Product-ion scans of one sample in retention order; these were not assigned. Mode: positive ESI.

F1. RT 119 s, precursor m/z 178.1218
msms = {91.0520: 81, 101.0019: 633, 115.9917: 78, 117.0658: 40, 132.0013: 53, 136.9708: 75, 137.9646: 68, 149.0156: 102, 150.0135: 43, 150.9827: 62, 160.9468: 68, 178.1199: 1000}

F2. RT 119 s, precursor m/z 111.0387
msms = {77.9982: 221, 79.0199: 536, 87.0043: 786, 88.0190: 221, 89.0136: 179, 92.8993: 157, 96.0092: 1000, 97.0093: 229, 98.0172: 400, 99.0154: 264, 100.0180: 214, 105.0128: 229, 106.0137: 221, 109.0355: 250}

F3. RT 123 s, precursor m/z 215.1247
msms = {79.0209: 95, 123.0819: 92, 129.0671: 95, 150.0149: 85, 150.9700: 106, 154.0969: 74, 167.9492: 46, 178.0113: 85, 192.1297: 124, 192.9235: 67, 199.1294: 78, 215.1218: 1000}

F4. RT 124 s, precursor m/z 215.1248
msms = {79.0166: 75, 85.9622: 72, 139.0730: 78, 149.9403: 58, 155.9755: 47, 172.9794: 67, 183.0575: 72, 194.9662: 69, 195.0010: 89, 197.1121: 72, 204.0576: 153, 215.1243: 1000}

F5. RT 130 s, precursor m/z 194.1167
msms = {125.0332: 104, 134.9999: 76, 135.0466: 136, 146.9323: 92, 153.0128: 52, 159.1174: 136, 165.0091: 80, 166.9894: 96, 167.9783: 80, 182.0604: 140, 185.9389: 92, 188.9433: 116, 194.1186: 1000}

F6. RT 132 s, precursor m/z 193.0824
msms = {107.9573: 85, 110.9714: 92, 135.0387: 63, 140.0317: 85, 146.0158: 77, 151.9503: 81, 169.0357: 85, 169.9577: 56, 193.0818: 1000}

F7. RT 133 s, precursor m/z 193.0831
msms = {116.0711: 72, 135.0407: 144, 136.9544: 111, 150.9371: 83, 151.9513: 83, 152.0153: 128, 152.9421: 72, 163.9591: 117, 164.0397: 156, 167.0779: 133, 168.9754: 139, 169.9809: 128, 170.0029: 100, 173.0290: 78, 174.9680: 128, 179.9873: 161, 190.1083: 144, 193.0838: 1000}

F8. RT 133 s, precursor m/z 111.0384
msms = {87.0036: 1000, 88.0208: 199, 96.0099: 528, 97.0283: 301, 99.0102: 648, 107.0109: 159, 109.0181: 102}

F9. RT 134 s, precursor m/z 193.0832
msms = {112.0736: 99, 114.9435: 103, 115.0958: 155, 116.9750: 91, 135.0425: 67, 136.0453: 52, 151.0589: 95, 154.0239: 63, 168.9858: 91, 170.0470: 67, 186.9570: 71, 193.0810: 1000}

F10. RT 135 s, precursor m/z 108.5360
msms = {86.9827: 360, 87.0054: 562, 96.0107: 1000, 99.0119: 124, 100.0003: 270, 105.0138: 259}

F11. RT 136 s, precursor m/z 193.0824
msms = {79.0208: 74, 102.9479: 74, 116.9840: 67, 121.0620: 57, 135.0426: 311, 143.0121: 70, 151.0345: 130, 152.9732: 80, 159.0078: 77, 170.9679: 64, 177.0143: 67, 177.1140: 77, 193.0844: 1000}

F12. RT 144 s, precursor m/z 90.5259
msms = {78.0000: 169, 79.0201: 383, 87.0058: 350, 88.0238: 1000}

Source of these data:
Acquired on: maXis
Run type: pooled QC
Dataset: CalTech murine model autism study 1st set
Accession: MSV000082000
